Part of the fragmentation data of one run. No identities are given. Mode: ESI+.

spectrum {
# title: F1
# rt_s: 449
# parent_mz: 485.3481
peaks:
233.1178: 100.0, 123.1168: 88.3, 107.0896: 78.3, 483.3644: 75.0, 177.1563: 71.7,
207.1377: 71.7, 191.0294: 65.0, 362.2495: 63.3, 447.2863: 61.7, 482.3083: 61.7,
157.1001: 60.0, 247.8751: 58.3, 123.0241: 56.7, 421.3679: 56.7
}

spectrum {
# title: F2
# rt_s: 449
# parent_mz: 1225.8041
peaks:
577.3300: 100.0, 579.3314: 64.1, 409.1437: 32.9, 578.3372: 30.4, 709.3818: 28.8,
580.3375: 24.9, 711.3823: 22.0, 240.9586: 16.3, 410.1451: 12.3, 712.3841: 11.2,
497.2947: 11.1, 710.3906: 8.5, 411.1400: 8.3, 713.4067: 8.2
}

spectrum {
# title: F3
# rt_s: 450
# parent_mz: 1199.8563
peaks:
537.3940: 100.0, 538.3993: 43.1, 685.4313: 18.6, 539.3872: 15.5, 686.4344: 14.0,
540.3802: 8.6, 899.6241: 4.9, 1197.7825: 4.5, 687.4404: 4.3, 460.2899: 4.2,
689.2810: 3.9, 412.0877: 3.8, 641.5460: 3.8, 575.3398: 3.7
}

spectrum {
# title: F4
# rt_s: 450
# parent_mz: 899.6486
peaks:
537.3936: 100.0, 538.3973: 35.6, 539.3911: 19.6, 564.2246: 15.8, 385.2347: 13.2,
563.2264: 12.1, 157.1074: 7.3, 619.2888: 6.9, 523.1151: 6.4, 416.1795: 6.3,
353.3195: 6.2, 385.3842: 5.9, 345.0700: 5.8, 526.2610: 5.8
}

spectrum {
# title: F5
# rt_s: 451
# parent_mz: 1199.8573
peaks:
537.3923: 100.0, 538.3911: 28.2, 685.4312: 16.9, 539.3843: 16.6, 686.4303: 7.4,
687.4507: 4.5, 496.7030: 4.2, 373.3572: 4.1, 564.2359: 3.9, 174.9904: 3.9,
396.9717: 3.7, 233.2894: 3.6, 327.2268: 3.5, 687.2689: 3.5
}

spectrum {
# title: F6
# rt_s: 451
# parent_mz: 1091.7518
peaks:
577.3331: 100.0, 579.3335: 60.4, 578.3341: 45.9, 409.1454: 28.1, 240.9580: 26.2,
581.3337: 25.5, 580.3391: 16.7, 242.9568: 14.3, 411.1521: 11.9, 241.9635: 11.3,
538.4213: 11.3, 538.3797: 11.2, 537.3861: 11.0, 579.4379: 9.4
}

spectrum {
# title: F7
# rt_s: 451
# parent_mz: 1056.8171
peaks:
538.3960: 100.0, 537.3934: 98.5, 539.3953: 61.4, 540.3952: 14.8, 541.3978: 4.4,
543.8730: 3.0, 543.3691: 2.2
}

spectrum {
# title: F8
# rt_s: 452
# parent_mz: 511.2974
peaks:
143.0156: 100.0, 115.0205: 28.1, 133.0316: 11.8, 104.9994: 9.2, 161.0252: 8.5,
511.2928: 8.1, 117.1484: 4.5, 275.1127: 4.1, 62.0901: 3.7, 57.9762: 3.5,
91.0574: 3.4, 85.0131: 3.3, 144.0962: 3.3, 301.8132: 3.2
}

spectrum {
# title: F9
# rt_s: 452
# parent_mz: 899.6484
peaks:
537.3930: 100.0, 538.3961: 30.2, 539.3982: 11.6, 163.1119: 7.3, 540.4035: 6.0,
415.1718: 5.4, 385.2314: 5.1, 217.1705: 4.2, 534.1346: 4.1, 107.0500: 4.0,
143.1231: 4.0, 382.3577: 4.0, 386.2483: 4.0, 386.3316: 4.0
}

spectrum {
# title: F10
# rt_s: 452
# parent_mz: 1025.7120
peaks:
537.3942: 100.0, 538.3951: 33.4, 539.3926: 15.6, 512.2904: 8.2, 275.1094: 7.8,
511.2860: 7.7, 514.3344: 7.1, 540.4003: 6.9, 545.3759: 6.0, 132.0977: 5.9,
423.3308: 5.9, 309.0309: 5.7, 127.0882: 5.3, 514.1538: 5.2
}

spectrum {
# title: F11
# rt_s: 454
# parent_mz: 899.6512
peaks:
537.3918: 100.0, 538.3947: 25.9, 539.3948: 11.4, 385.2288: 6.5, 163.1106: 5.1,
107.0482: 3.8, 369.2031: 3.6, 370.2098: 3.5, 564.2120: 3.0, 456.5259: 2.8,
192.1520: 2.7, 386.2353: 2.6, 482.1800: 2.6, 319.7625: 2.5
}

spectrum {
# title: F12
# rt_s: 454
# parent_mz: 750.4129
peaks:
709.3746: 100.0, 710.3795: 54.3, 711.3817: 48.6, 712.3821: 26.2, 693.3551: 25.7,
694.3491: 12.4, 695.3475: 10.3, 713.3787: 8.5, 653.3148: 7.7, 654.3136: 7.0,
631.4108: 6.5, 696.3397: 6.4, 386.2309: 6.4, 522.2344: 5.8
}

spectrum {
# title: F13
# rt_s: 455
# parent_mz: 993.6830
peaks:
537.3924: 100.0, 479.2664: 57.7, 538.3936: 32.9, 363.1701: 24.4, 480.2697: 23.4,
539.3922: 13.1, 419.2336: 11.7, 364.1739: 11.4, 307.1086: 11.0, 143.0147: 8.1,
420.2340: 6.6, 251.0444: 5.4, 365.1732: 4.3, 161.0246: 3.9
}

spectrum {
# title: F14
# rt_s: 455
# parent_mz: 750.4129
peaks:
709.3748: 100.0, 711.3818: 52.4, 710.3823: 43.8, 693.3430: 13.6, 712.3871: 12.9,
315.0533: 12.1, 694.3451: 11.7, 616.4019: 7.1, 695.3484: 6.7, 709.2860: 6.1,
471.1409: 5.7, 317.0367: 5.3, 217.0881: 5.2, 441.2878: 5.0
}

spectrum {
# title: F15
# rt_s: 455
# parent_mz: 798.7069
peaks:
543.8611: 100.0, 143.0139: 97.6, 543.3718: 89.4, 544.3670: 81.7, 284.2902: 64.4,
749.3641: 60.1, 752.3640: 54.3, 677.3420: 51.5, 750.3763: 44.7, 161.0234: 43.8,
331.1046: 43.3, 750.3348: 39.4, 162.9371: 37.5, 329.2150: 37.5
}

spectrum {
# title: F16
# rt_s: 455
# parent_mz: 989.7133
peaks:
363.1700: 100.0, 537.3940: 87.7, 479.2655: 65.8, 419.2308: 65.4, 307.1064: 58.6,
475.2966: 29.3, 143.0134: 21.7, 364.1697: 19.9, 251.0446: 16.1, 538.3950: 15.9,
480.2666: 15.5, 420.2352: 12.7, 308.1093: 12.5, 329.2126: 12.3
}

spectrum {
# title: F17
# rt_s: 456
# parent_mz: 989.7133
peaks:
363.1709: 100.0, 419.2317: 52.3, 307.1086: 45.4, 143.0150: 35.8, 364.1746: 20.3,
475.2943: 19.4, 251.0473: 17.4, 329.2114: 16.7, 537.3945: 16.6, 420.2327: 13.6,
479.2626: 12.4, 308.1115: 7.1, 476.3018: 6.8, 365.1733: 5.2
}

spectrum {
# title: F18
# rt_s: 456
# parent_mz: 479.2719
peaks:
479.2654: 100.0, 252.0471: 51.4, 251.0441: 36.8, 307.1137: 20.8, 241.1647: 15.7,
325.1526: 14.1, 364.1740: 13.8, 169.2173: 13.2, 132.0817: 12.9, 149.1306: 12.9,
349.1490: 12.6, 135.1138: 12.4, 451.4036: 12.1, 365.1694: 11.8
}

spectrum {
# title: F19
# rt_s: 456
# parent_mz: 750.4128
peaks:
709.3785: 100.0, 711.3812: 66.9, 710.3798: 50.0, 712.3784: 27.6, 693.3535: 20.9,
694.3466: 16.1, 695.3455: 8.7, 696.3549: 7.5, 387.1965: 6.0, 271.0948: 5.1,
315.0491: 5.1, 333.0633: 5.0, 442.2946: 4.8, 713.3763: 4.8
}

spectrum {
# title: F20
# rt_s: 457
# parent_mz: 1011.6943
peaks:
537.3918: 100.0, 538.3933: 41.0, 539.3936: 17.4, 497.2792: 10.1, 498.2824: 6.1,
143.0190: 4.1, 491.9326: 2.9, 345.2327: 2.7, 361.2803: 2.4, 538.1765: 2.4,
252.1865: 2.2, 500.4006: 2.2, 191.1805: 2.2, 480.8271: 2.2
}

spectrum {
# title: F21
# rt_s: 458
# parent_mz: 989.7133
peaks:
363.1695: 100.0, 307.1068: 62.7, 419.2310: 50.6, 143.0150: 33.0, 364.1734: 26.2,
475.2941: 17.1, 251.0429: 15.8, 329.2104: 14.9, 420.2382: 12.4, 476.2971: 9.0,
308.1093: 7.9, 161.0254: 4.6, 330.2151: 4.4, 144.0191: 4.3
}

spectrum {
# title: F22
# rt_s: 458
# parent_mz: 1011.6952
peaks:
537.3921: 100.0, 538.3943: 38.5, 539.3950: 16.1, 497.2751: 6.6, 441.2157: 3.8,
537.1424: 2.2, 537.3147: 2.2, 282.7697: 2.2, 540.3981: 2.2, 144.0221: 2.1
}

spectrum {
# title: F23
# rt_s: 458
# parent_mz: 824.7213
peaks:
143.0156: 100.0, 329.2109: 22.4, 227.1947: 18.8, 537.3827: 14.2, 539.3867: 13.3,
145.0127: 12.6, 229.2785: 12.4, 259.1593: 12.2, 115.0251: 11.7, 206.9856: 11.3,
308.1671: 10.9, 367.3101: 10.9, 219.0989: 10.6, 761.5521: 9.8
}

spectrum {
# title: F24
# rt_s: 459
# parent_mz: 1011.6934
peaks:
537.3932: 100.0, 538.3959: 43.0, 539.3959: 16.2, 495.2599: 10.3, 497.2751: 7.8,
498.2774: 6.0, 143.0166: 4.5, 540.3904: 4.5, 537.4811: 3.3, 538.4695: 2.7,
514.1308: 2.4, 368.7025: 2.4, 676.3462: 2.4, 436.7653: 2.3
}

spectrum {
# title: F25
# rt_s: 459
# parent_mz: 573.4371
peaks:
573.4296: 100.0, 240.9547: 35.1, 143.0164: 22.7, 409.1430: 18.6, 55.0171: 17.7,
457.1599: 17.7, 141.0659: 16.5, 249.1799: 16.5, 107.9583: 14.9, 390.3644: 14.0,
225.1382: 13.4, 561.2796: 13.4, 571.0213: 13.0, 571.7254: 13.0
}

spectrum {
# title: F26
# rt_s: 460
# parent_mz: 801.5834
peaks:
749.3643: 100.0, 543.3732: 74.9, 329.1068: 52.7, 509.1488: 49.7, 544.3719: 38.9,
543.8674: 37.6, 162.9340: 36.9, 545.3688: 36.9, 544.8740: 34.2, 164.9318: 33.2,
537.3898: 30.2, 459.7734: 29.9, 511.1486: 29.9, 143.0123: 28.5
}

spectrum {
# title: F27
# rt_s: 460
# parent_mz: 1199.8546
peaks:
537.3925: 100.0, 538.3956: 32.2, 685.4332: 22.8, 539.3931: 15.1, 686.4362: 11.1,
540.3922: 6.7, 691.2368: 3.9, 406.3413: 3.6, 517.8472: 3.6, 552.4027: 3.5,
541.6400: 3.3, 537.5864: 3.3, 128.9550: 3.0, 289.0834: 2.9
}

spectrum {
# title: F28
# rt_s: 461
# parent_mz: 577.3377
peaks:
240.9567: 100.0, 242.9556: 60.7, 409.1501: 59.3, 222.9484: 47.7, 411.1517: 33.6,
168.9381: 33.2, 575.4113: 29.4, 186.9411: 29.0, 409.1908: 28.0, 574.4284: 26.6,
170.9335: 25.7, 470.3181: 25.7, 519.2612: 25.7, 224.0941: 24.3
}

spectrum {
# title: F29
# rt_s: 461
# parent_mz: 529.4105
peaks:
143.0145: 100.0, 105.0008: 87.4, 527.4709: 21.6, 183.2152: 19.1, 247.1543: 18.8,
133.0348: 18.2, 345.2027: 17.9, 182.1552: 17.6, 104.8642: 16.9, 284.9963: 16.9,
121.0931: 16.6, 160.1177: 16.6, 182.9405: 16.3, 219.1664: 16.3
}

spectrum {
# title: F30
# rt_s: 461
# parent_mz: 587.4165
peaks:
587.4089: 100.0, 151.1498: 16.8, 520.2731: 15.5, 197.1318: 15.2, 392.2581: 13.9,
143.0276: 13.3, 440.2787: 13.3, 147.1174: 13.0, 134.0929: 12.7, 173.0132: 12.3,
247.2106: 12.3, 466.2865: 12.3, 421.1135: 12.0, 201.1595: 11.7
}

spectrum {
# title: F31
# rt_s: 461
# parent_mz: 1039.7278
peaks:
537.3900: 100.0, 538.3970: 34.4, 526.3115: 26.8, 525.3047: 23.6, 539.3876: 19.8,
543.3688: 16.6, 520.2541: 7.9, 544.8547: 7.9, 307.1056: 7.6, 375.1318: 7.5,
525.6896: 7.5, 347.1914: 7.4, 535.4411: 7.2, 364.3963: 7.0
}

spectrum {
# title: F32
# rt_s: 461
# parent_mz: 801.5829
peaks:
543.3672: 100.0, 329.1029: 68.3, 677.3351: 52.7, 749.3616: 49.4, 459.2710: 47.9,
180.9446: 41.9, 218.9957: 41.0, 751.3504: 40.1, 545.3642: 38.9, 459.7739: 35.9,
752.3525: 35.6, 331.1115: 32.3, 537.3864: 32.0, 233.0137: 31.7
}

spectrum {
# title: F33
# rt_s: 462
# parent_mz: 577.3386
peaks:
242.9566: 100.0, 240.9594: 97.0, 409.1493: 73.6, 168.9389: 42.7, 575.3944: 38.6,
143.0206: 35.0, 115.0467: 30.0, 574.3964: 30.0, 137.0385: 28.9, 121.0998: 27.9,
107.0833: 26.9, 230.1051: 26.4, 207.0916: 25.4, 145.0103: 24.9
}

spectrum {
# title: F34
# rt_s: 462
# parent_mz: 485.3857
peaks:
483.3612: 100.0, 93.0740: 76.6, 173.1155: 57.4, 366.3256: 57.4, 119.0844: 52.1,
120.0812: 52.1, 289.1479: 48.9, 147.1199: 47.9, 250.1487: 47.9, 452.2539: 47.9,
123.0813: 46.8, 223.1091: 46.8, 231.1207: 46.8, 218.0954: 45.8
}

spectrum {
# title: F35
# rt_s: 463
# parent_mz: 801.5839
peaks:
543.3779: 100.0, 749.3634: 63.1, 751.3611: 59.5, 537.3907: 49.9, 544.3711: 41.7,
459.2820: 40.8, 544.8719: 39.9, 162.9401: 35.1, 545.3762: 33.9, 571.3256: 33.6,
752.3514: 30.0, 543.8713: 28.2, 509.1437: 27.9, 216.9800: 27.0
}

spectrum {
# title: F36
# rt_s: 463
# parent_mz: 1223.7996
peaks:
577.3322: 100.0, 579.3312: 45.3, 709.3768: 31.9, 578.3311: 29.4, 409.1471: 22.5,
711.3777: 19.4, 537.3824: 15.1, 712.3936: 8.8, 580.3427: 8.4, 581.3416: 6.1,
710.3893: 6.0, 538.4031: 5.4, 411.1438: 5.0, 574.2585: 4.4
}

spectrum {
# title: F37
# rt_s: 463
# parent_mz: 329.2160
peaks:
180.9455: 100.0, 230.9985: 57.9, 116.9301: 51.5, 164.9347: 50.9, 134.9416: 47.4,
152.9908: 32.2, 155.0162: 30.4, 107.0483: 29.8, 166.9390: 29.8, 162.9663: 28.7,
154.9592: 27.5, 130.9973: 26.9, 236.9731: 26.9, 68.9863: 26.3
}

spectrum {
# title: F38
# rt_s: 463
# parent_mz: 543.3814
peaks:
543.3848: 100.0, 540.3909: 37.6, 541.3948: 20.8, 259.0187: 19.8, 180.9417: 19.3,
162.9280: 17.5, 164.9281: 17.3, 136.9407: 14.8, 329.1099: 14.8, 261.0050: 14.3,
135.0027: 14.0, 56.9366: 13.5, 193.0177: 13.5, 236.9528: 13.0
}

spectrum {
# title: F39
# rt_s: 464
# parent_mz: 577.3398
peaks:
240.9565: 100.0, 409.1470: 37.9, 242.9528: 28.8, 577.3326: 26.9, 125.1301: 21.2,
170.9313: 21.2, 345.2363: 20.1, 411.1480: 20.1, 489.4413: 19.3, 241.9645: 18.2,
410.1402: 17.0, 116.8512: 16.7, 121.1063: 16.7, 224.9462: 16.7
}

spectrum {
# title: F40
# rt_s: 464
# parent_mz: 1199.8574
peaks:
537.3950: 100.0, 538.3970: 33.7, 685.4305: 21.8, 686.4379: 12.7, 539.3934: 12.4,
540.3940: 6.1, 686.5425: 3.7, 498.0434: 3.5, 535.5568: 3.3, 326.7048: 3.2,
487.8354: 3.2, 535.3864: 3.1, 573.5786: 3.1, 546.2778: 3.0
}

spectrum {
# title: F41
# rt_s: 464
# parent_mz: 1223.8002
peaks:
577.3335: 100.0, 579.3299: 46.7, 578.3376: 35.0, 409.1457: 18.3, 709.3845: 16.7,
240.9577: 15.2, 580.3348: 12.8, 710.3795: 10.4, 711.3800: 10.1, 411.1501: 9.8,
581.3420: 9.3, 537.3956: 8.2, 538.3929: 7.3, 712.3640: 6.5
}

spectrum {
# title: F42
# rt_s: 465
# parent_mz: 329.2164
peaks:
162.9314: 100.0, 116.9296: 82.3, 136.9389: 73.0, 164.9245: 68.1, 134.9401: 66.7,
144.9369: 65.2, 180.9441: 61.7, 160.9224: 58.9, 218.9806: 55.3, 108.9256: 46.1,
182.9411: 46.1, 198.0582: 44.7, 224.1361: 39.0, 146.9360: 36.9
}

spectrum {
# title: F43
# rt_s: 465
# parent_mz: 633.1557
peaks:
633.1522: 100.0, 284.0480: 18.7, 286.0061: 18.7, 135.1138: 17.1, 629.1635: 17.1,
267.9840: 16.8, 209.0238: 16.2, 240.0841: 15.9, 192.0015: 15.6, 343.0214: 15.6,
208.0351: 15.2, 299.0843: 15.2, 519.2710: 15.2, 157.1348: 14.9
}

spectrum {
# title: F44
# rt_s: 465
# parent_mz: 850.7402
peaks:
143.0158: 100.0, 329.2120: 43.1, 330.2104: 29.6, 144.0216: 23.8, 338.3459: 23.1,
115.0203: 19.3, 145.0147: 18.3, 371.2911: 17.0, 141.0282: 15.8, 95.0857: 15.3,
537.3902: 14.3, 262.8639: 14.0, 604.8890: 13.5, 209.1361: 12.5
}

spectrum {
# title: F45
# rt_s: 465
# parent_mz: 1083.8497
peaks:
569.4357: 100.0, 570.4378: 43.9, 363.2694: 23.4, 364.2711: 23.4, 219.1676: 22.2,
1081.8445: 18.1, 307.2036: 14.2, 1083.8544: 12.9, 343.6628: 12.7, 343.6923: 11.3,
513.3892: 11.1, 571.4433: 11.1, 49.9488: 10.9, 206.7767: 10.9
}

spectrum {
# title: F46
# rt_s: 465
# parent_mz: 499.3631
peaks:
499.3578: 100.0, 109.1040: 13.8, 123.0792: 13.0, 121.1042: 12.8, 497.3733: 12.6,
253.1864: 11.7, 369.2191: 11.4, 123.1145: 11.0, 149.1404: 11.0, 449.4099: 11.0,
137.1341: 10.7, 165.0694: 10.3, 158.9615: 10.0, 133.1039: 9.8
}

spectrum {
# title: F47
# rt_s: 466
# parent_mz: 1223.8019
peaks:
577.3341: 100.0, 579.3320: 81.1, 578.3342: 45.3, 409.1457: 35.4, 709.3800: 32.6,
580.3243: 19.7, 711.3849: 16.5, 240.9559: 16.1, 411.1419: 14.0, 242.9576: 12.5,
537.3914: 12.5, 712.3712: 11.3, 538.4038: 10.7, 539.4030: 10.3
}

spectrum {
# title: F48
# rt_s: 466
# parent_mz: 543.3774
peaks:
180.9452: 100.0, 164.9297: 67.1, 162.9368: 66.3, 329.1099: 52.4, 216.9832: 49.2,
234.9584: 48.8, 220.9774: 34.5, 333.1245: 32.9, 146.9173: 32.1, 190.9686: 31.7,
236.9885: 30.5, 541.5294: 28.5, 540.3927: 27.6, 511.1457: 26.8
}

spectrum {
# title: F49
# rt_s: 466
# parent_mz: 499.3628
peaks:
499.3570: 100.0, 441.2132: 30.0, 497.3941: 27.8, 497.3553: 24.0, 241.2327: 21.7,
255.2332: 20.9, 95.0896: 20.2, 149.1209: 19.4, 251.0783: 19.0, 273.2588: 18.6,
229.1882: 17.5, 361.2849: 17.5, 201.1598: 17.1, 440.9311: 17.1
}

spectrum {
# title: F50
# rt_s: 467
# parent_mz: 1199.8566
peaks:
537.3911: 100.0, 538.3922: 34.1, 685.4250: 20.1, 539.3947: 12.8, 686.4296: 10.6,
689.2579: 5.9, 687.4443: 4.3, 143.0229: 4.1, 503.0712: 4.1, 688.4267: 4.0,
160.1632: 3.9, 226.9489: 3.7, 309.9869: 3.6, 380.0908: 3.6
}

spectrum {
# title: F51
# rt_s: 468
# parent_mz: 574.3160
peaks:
116.0146: 100.0, 543.2681: 77.8, 409.1374: 72.6, 445.1962: 66.5, 537.3111: 61.7,
147.1150: 53.9, 306.0701: 46.1, 240.9545: 37.8, 305.0684: 37.8, 361.1405: 37.0,
235.0500: 35.6, 487.2007: 35.2, 417.2043: 34.4, 389.1313: 33.9
}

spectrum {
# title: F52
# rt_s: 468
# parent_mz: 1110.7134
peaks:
596.2912: 100.0, 597.2932: 41.1, 598.2936: 11.3, 599.2903: 7.0, 537.3832: 4.9,
329.0981: 3.5, 497.2764: 3.5, 599.3364: 3.4, 479.2832: 3.3, 54.0281: 2.7,
481.2024: 2.7, 366.1276: 2.6, 385.1520: 2.4, 348.1567: 2.3
}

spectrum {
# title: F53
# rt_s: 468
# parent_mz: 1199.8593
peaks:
537.3907: 100.0, 685.4287: 33.6, 538.3970: 28.7, 686.4363: 13.1, 539.3898: 12.8,
540.3580: 6.2, 540.3887: 5.7, 328.1203: 4.6, 335.8921: 4.5, 898.6202: 4.5,
336.8668: 4.2, 537.3225: 4.2, 143.0111: 4.1, 538.3033: 4.1
}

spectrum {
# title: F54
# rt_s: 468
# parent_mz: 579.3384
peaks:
537.3051: 100.0, 240.9565: 97.7, 538.3122: 50.2, 411.1485: 45.9, 242.9561: 34.4,
410.1448: 33.6, 577.3314: 30.9, 576.4328: 24.3, 427.5182: 22.8, 320.3325: 20.8,
243.9649: 20.5, 539.3156: 20.5, 207.2578: 20.1, 409.1346: 20.1
}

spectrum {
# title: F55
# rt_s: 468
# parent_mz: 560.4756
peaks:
403.1997: 100.0, 291.0773: 75.4, 557.4131: 71.2, 144.1368: 69.9, 401.8524: 68.5,
205.1057: 65.7, 147.0789: 63.0, 343.2053: 61.6, 347.1473: 61.6, 284.0868: 60.3,
289.7440: 60.3, 404.1983: 60.3, 157.1023: 58.9, 163.1544: 58.9
}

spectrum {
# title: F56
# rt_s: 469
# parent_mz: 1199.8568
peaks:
537.3926: 100.0, 538.3942: 30.2, 686.4349: 27.4, 685.4330: 21.5, 539.3940: 6.6,
315.0647: 6.2, 685.9631: 5.7, 537.3240: 5.6, 537.2772: 5.2, 539.1519: 5.2,
540.3746: 5.1, 216.9890: 4.9, 561.6959: 4.9, 334.8720: 4.7
}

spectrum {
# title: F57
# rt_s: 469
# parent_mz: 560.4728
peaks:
138.8716: 100.0, 179.0715: 88.9, 219.1759: 88.9, 388.2446: 81.5, 282.2651: 79.6,
389.2610: 75.9, 389.2925: 75.9, 169.1140: 74.1, 257.1418: 74.1, 437.3363: 74.1,
155.9645: 72.2, 384.2000: 70.4, 403.2187: 70.4, 487.3352: 70.4
}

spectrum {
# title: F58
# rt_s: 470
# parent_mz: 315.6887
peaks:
260.0551: 100.0, 154.0185: 88.5, 119.0853: 70.8, 197.0820: 60.2, 300.2280: 60.2,
140.0256: 50.4, 103.0542: 49.6, 218.0311: 49.6, 261.0826: 49.6, 227.0481: 47.8,
163.1151: 46.9, 223.0976: 46.9, 271.1280: 44.2, 169.1088: 43.4
}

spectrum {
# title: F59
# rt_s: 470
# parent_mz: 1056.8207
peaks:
538.3975: 100.0, 537.3928: 96.6, 539.3954: 49.4, 540.3959: 21.0, 541.3973: 4.3
}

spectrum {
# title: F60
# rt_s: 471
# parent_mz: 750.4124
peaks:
709.3787: 100.0, 711.3780: 49.3, 710.3754: 46.2, 693.3534: 21.1, 695.3478: 13.4,
712.3643: 13.1, 694.3568: 12.7, 713.3782: 11.5, 387.2108: 10.6, 655.3190: 8.1,
442.2944: 7.5, 653.3456: 7.0, 696.3157: 6.4, 696.3495: 6.2
}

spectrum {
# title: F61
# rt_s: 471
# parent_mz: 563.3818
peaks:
563.3742: 100.0, 336.1255: 29.0, 561.3898: 25.9, 452.0549: 25.1, 462.3925: 22.4,
448.2827: 21.6, 440.8682: 19.6, 150.1166: 19.2, 375.2979: 19.2, 505.3503: 18.4,
560.8508: 18.4, 522.7098: 17.7, 414.7621: 17.3, 476.4027: 17.3
}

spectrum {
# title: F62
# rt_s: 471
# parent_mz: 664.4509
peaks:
439.2000: 100.0, 495.2627: 98.2, 662.4836: 57.4, 607.3928: 47.9, 661.4473: 43.2,
383.1423: 40.8, 552.3445: 40.2, 551.3276: 39.1, 496.2676: 36.7, 364.1649: 33.1,
553.3370: 33.1, 160.1254: 30.8, 345.1593: 30.8, 309.1042: 30.2
}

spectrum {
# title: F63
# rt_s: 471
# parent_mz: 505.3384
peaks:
503.4165: 100.0, 159.1170: 81.0, 222.0965: 81.0, 503.3248: 81.0, 122.0676: 72.1,
122.0940: 72.1, 273.1863: 65.8, 435.2277: 59.5, 287.1376: 53.2, 202.0782: 51.9,
413.2879: 51.9, 503.2852: 49.4, 298.2551: 48.1, 157.0973: 46.8
}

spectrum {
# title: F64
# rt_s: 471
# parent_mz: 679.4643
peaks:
677.4377: 100.0, 538.3918: 62.4, 427.1971: 60.4, 676.9419: 57.5, 98.9793: 52.5,
133.0533: 48.5, 341.1029: 45.5, 587.3748: 43.6, 590.4371: 41.6, 534.3459: 40.6,
577.6566: 40.6, 327.0934: 39.6, 464.3205: 39.6, 623.4000: 39.6
}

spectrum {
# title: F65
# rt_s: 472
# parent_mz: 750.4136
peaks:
709.3776: 100.0, 711.3778: 53.8, 710.3835: 52.2, 693.3459: 22.7, 712.3834: 20.2,
695.3454: 13.0, 694.3499: 10.3, 653.3247: 5.8, 655.3245: 5.4, 696.3420: 4.6,
631.4180: 4.2, 387.2077: 4.1, 447.1484: 3.4, 654.3163: 3.1
}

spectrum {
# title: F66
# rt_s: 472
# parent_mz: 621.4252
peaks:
242.9554: 100.0, 579.3318: 55.7, 409.1433: 46.2, 240.9564: 45.1, 411.1407: 42.3,
577.3326: 35.0, 578.3399: 30.7, 580.3307: 27.9, 222.9539: 24.4, 168.9380: 23.3,
243.9571: 17.3, 410.1567: 16.4, 224.9398: 14.3, 224.9922: 14.3
}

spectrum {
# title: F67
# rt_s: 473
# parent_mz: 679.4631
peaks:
679.4653: 100.0, 537.3907: 90.3, 677.4622: 72.7, 455.1920: 50.0, 551.3141: 44.2,
133.1062: 39.6, 511.2503: 39.6, 567.3227: 39.6, 642.7813: 35.7, 538.3838: 34.4,
621.4144: 34.4, 184.0976: 33.8, 676.4484: 33.8, 404.1582: 33.1
}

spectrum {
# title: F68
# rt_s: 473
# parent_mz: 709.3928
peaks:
707.4754: 100.0, 707.5082: 75.5, 537.4012: 63.3, 668.4403: 61.2, 706.3857: 60.2,
331.1741: 51.0, 290.2017: 50.0, 316.0439: 49.0, 663.4507: 47.9, 196.0911: 45.9,
705.4599: 45.9, 442.2823: 44.9, 445.0997: 44.9, 495.2632: 44.9
}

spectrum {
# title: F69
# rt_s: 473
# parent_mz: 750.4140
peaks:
709.3792: 100.0, 710.3852: 58.6, 711.3795: 50.2, 712.3831: 18.9, 693.3475: 15.7,
695.3503: 8.7, 694.3552: 7.2, 696.3492: 4.7, 653.3150: 4.3, 713.3839: 3.9,
331.1482: 3.6, 654.3149: 2.9, 655.3110: 2.8, 505.2056: 2.7
}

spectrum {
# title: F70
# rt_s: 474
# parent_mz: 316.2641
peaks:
316.2614: 100.0, 300.2299: 40.7, 286.2068: 33.1, 301.2354: 26.2, 230.1565: 23.3,
232.1797: 18.3, 90.0348: 16.9, 144.0797: 16.9, 287.1821: 16.9, 195.9548: 15.4,
255.1955: 14.8, 102.0927: 14.2, 196.9144: 14.2, 107.0444: 14.0
}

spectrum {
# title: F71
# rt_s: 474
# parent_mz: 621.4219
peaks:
242.9561: 100.0, 240.9570: 82.6, 579.3355: 69.1, 409.1461: 57.9, 578.3375: 44.1,
577.3398: 42.1, 537.3916: 40.5, 410.1560: 32.9, 619.4045: 32.6, 411.1468: 32.2,
168.9396: 28.0, 222.9469: 26.7, 170.9344: 26.3, 224.9512: 25.0
}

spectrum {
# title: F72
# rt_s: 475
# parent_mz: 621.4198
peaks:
240.9568: 100.0, 242.9587: 92.1, 621.4142: 85.9, 577.3322: 63.4, 411.1427: 45.4,
168.9413: 44.4, 409.1411: 39.6, 579.3306: 37.9, 580.3366: 37.6, 578.3329: 27.1,
410.1468: 24.5, 537.3981: 21.9, 188.9443: 20.3, 260.0378: 18.6
}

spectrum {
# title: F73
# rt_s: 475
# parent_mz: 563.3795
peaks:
563.3712: 100.0, 561.3974: 55.5, 107.0852: 30.6, 197.0821: 29.5, 332.2538: 29.5,
298.3477: 27.7, 187.1125: 26.6, 269.1350: 26.6, 179.0711: 26.0, 299.2112: 26.0,
199.1097: 24.9, 306.1819: 24.9, 249.1327: 24.3, 187.1507: 23.7
}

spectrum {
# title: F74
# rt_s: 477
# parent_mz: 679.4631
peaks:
495.2596: 100.0, 537.3842: 78.5, 551.3254: 77.8, 383.1391: 73.3, 608.3997: 69.6,
439.2054: 62.2, 496.2567: 60.8, 677.4262: 56.3, 607.3975: 54.8, 383.1333: 54.1,
538.3964: 52.6, 677.4869: 48.9, 675.4244: 46.7, 425.7537: 43.0
}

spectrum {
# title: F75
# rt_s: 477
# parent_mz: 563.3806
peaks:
561.3818: 100.0, 133.0852: 32.9, 310.3158: 32.9, 488.2919: 32.3, 178.7888: 31.1,
254.1337: 29.9, 282.2508: 29.9, 241.9995: 29.3, 107.0502: 28.7, 208.1323: 28.7,
259.0788: 28.7, 143.0775: 28.1, 397.2842: 28.1, 545.2911: 28.1
}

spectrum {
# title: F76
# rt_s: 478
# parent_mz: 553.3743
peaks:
551.3304: 100.0, 551.6357: 68.7, 550.6202: 63.3, 551.3958: 63.3, 551.4053: 39.6,
298.3336: 30.8, 421.8286: 30.2, 370.2251: 29.6, 392.0019: 29.0, 227.2005: 26.6,
194.0891: 26.0, 215.0810: 26.0, 225.1501: 26.0, 551.0840: 26.0
}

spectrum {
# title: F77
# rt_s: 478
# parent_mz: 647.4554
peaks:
147.1125: 100.0, 291.1093: 53.2, 223.1059: 43.2, 537.3696: 43.2, 573.5161: 41.7,
644.7446: 40.3, 140.1077: 39.6, 479.2753: 38.8, 334.1285: 38.1, 480.3639: 38.1,
496.8266: 37.4, 459.1707: 36.7, 632.4119: 36.0, 367.1465: 35.3
}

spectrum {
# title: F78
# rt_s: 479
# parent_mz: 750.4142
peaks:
709.3779: 100.0, 711.3771: 42.8, 710.3810: 40.4, 693.3480: 22.0, 712.3802: 19.2,
695.3465: 12.2, 694.3517: 7.6, 653.3146: 5.9, 713.3835: 5.2, 696.3511: 3.9,
387.2061: 3.5, 631.4245: 3.4, 331.1435: 3.3, 655.3165: 2.9
}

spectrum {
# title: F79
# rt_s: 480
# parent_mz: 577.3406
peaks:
242.9581: 100.0, 240.9575: 76.4, 575.3752: 65.1, 575.4017: 58.5, 409.1362: 48.0,
523.4290: 43.9, 168.9358: 43.1, 232.1142: 43.1, 330.1459: 40.6, 108.0825: 39.8,
319.2646: 39.8, 517.4218: 39.0, 574.4373: 39.0, 177.9464: 38.2
}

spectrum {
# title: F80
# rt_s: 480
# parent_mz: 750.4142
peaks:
709.3776: 100.0, 710.3818: 51.8, 711.3780: 47.8, 693.3459: 19.0, 712.3823: 18.3,
695.3464: 10.1, 694.3513: 6.1, 653.3139: 4.9, 713.3770: 4.7, 696.3514: 4.0,
387.2053: 3.5, 654.3154: 3.0, 631.4254: 2.6, 487.1787: 2.3
}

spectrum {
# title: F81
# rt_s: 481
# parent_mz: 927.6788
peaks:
537.3931: 100.0, 538.3953: 46.9, 539.3965: 17.4, 413.2626: 5.2, 537.4910: 4.4,
353.8058: 4.2, 685.4406: 3.8, 413.3243: 3.6, 411.1623: 3.5, 539.2259: 3.3,
288.7926: 3.1, 538.4497: 3.1, 404.9705: 3.1, 429.8340: 3.1
}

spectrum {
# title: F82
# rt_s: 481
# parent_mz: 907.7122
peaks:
537.3933: 100.0, 538.3953: 25.6, 539.3848: 15.1, 393.2973: 12.4, 394.2926: 9.1,
245.1667: 7.3, 540.3706: 5.2, 538.4764: 4.9, 249.1800: 4.1, 284.8521: 4.0,
328.8019: 4.0, 415.0986: 4.0, 621.9050: 3.8, 89.0120: 3.7
}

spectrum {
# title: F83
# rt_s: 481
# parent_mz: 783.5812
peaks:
393.2954: 100.0, 413.2637: 45.2, 394.2994: 22.6, 414.2698: 17.0, 301.1393: 9.6,
122.0959: 8.6, 415.2697: 6.8, 189.0147: 4.7, 395.2975: 3.3, 171.0065: 3.0,
124.0839: 3.0, 281.1677: 2.6, 439.2020: 2.6, 302.1398: 2.6
}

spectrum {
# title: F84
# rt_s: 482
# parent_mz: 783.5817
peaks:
393.2951: 100.0, 413.2646: 51.5, 122.0957: 29.6, 394.2957: 29.0, 414.2729: 22.5,
301.1413: 10.9, 123.0933: 6.0, 439.2002: 5.6, 415.2892: 5.3, 189.0156: 4.8,
495.2658: 4.8, 415.2751: 4.8, 124.0886: 4.6, 761.2198: 3.5
}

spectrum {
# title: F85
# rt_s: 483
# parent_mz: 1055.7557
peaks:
685.4332: 100.0, 393.2934: 56.6, 686.4318: 41.5, 537.3942: 22.6, 394.2998: 21.1,
687.4317: 11.5, 538.3849: 7.3, 395.1989: 7.0, 577.5848: 6.9, 688.4547: 6.2,
495.2721: 6.0, 336.2240: 5.9, 685.2582: 5.6, 261.7386: 5.4
}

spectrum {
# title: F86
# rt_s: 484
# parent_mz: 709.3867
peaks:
495.2622: 100.0, 439.1989: 82.0, 607.3896: 73.7, 496.2665: 54.4, 551.3239: 52.5,
709.3879: 37.8, 706.5047: 34.6, 327.0778: 32.7, 184.8878: 31.3, 552.3294: 30.4,
707.4571: 30.4, 533.3384: 28.1, 493.8586: 26.7, 367.1562: 26.3
}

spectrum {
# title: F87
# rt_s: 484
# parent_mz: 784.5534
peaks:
122.0950: 100.0, 124.0869: 27.1, 495.2644: 14.6, 663.4351: 11.8, 123.0934: 10.3,
551.3284: 9.7, 496.2687: 9.0, 107.0724: 8.9, 383.1315: 7.3, 439.1887: 7.3,
607.3868: 6.6, 172.1503: 6.0, 681.7868: 5.6, 532.8329: 5.5
}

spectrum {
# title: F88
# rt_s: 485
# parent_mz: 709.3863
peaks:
495.2656: 100.0, 551.3260: 56.5, 439.1996: 45.7, 607.3817: 36.8, 496.2632: 30.2,
663.4393: 28.2, 687.4656: 23.0, 441.2104: 20.2, 669.4603: 19.9, 552.3198: 19.1,
694.3242: 18.8, 706.4720: 18.0, 707.1455: 17.5, 440.2053: 16.9
}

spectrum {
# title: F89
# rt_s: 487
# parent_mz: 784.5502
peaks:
122.0957: 100.0, 124.0859: 21.2, 123.0951: 18.2, 439.2015: 12.8, 607.3886: 10.5,
551.3214: 10.0, 496.2764: 7.7, 440.2089: 6.8, 608.3794: 6.8, 125.0901: 6.5,
526.2886: 5.1, 663.4593: 4.8, 363.1797: 4.5, 495.2712: 4.5
}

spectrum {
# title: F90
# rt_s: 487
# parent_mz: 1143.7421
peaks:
685.4326: 100.0, 686.4392: 58.6, 481.2842: 22.5, 687.4401: 12.9, 482.2924: 11.3,
486.3458: 3.8, 688.4388: 3.7, 687.5273: 3.2, 689.4474: 2.9, 381.2948: 2.7,
664.4559: 2.7, 483.3905: 2.5, 684.7692: 2.5, 685.6696: 2.5
}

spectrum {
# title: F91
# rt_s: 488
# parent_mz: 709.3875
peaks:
495.2632: 100.0, 551.3265: 62.0, 439.2018: 57.7, 607.3885: 50.0, 383.1357: 30.4,
552.3400: 29.3, 608.3885: 28.1, 496.2722: 24.7, 709.3811: 24.3, 553.3315: 18.6,
250.1741: 18.0, 663.4537: 16.6, 664.4666: 16.4, 497.2726: 16.2
}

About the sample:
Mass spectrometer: maXis
Run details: extract: methanol; dose: 10 µM; run type: standard
Project: NIH Pharmacologically Active Library
MassIVE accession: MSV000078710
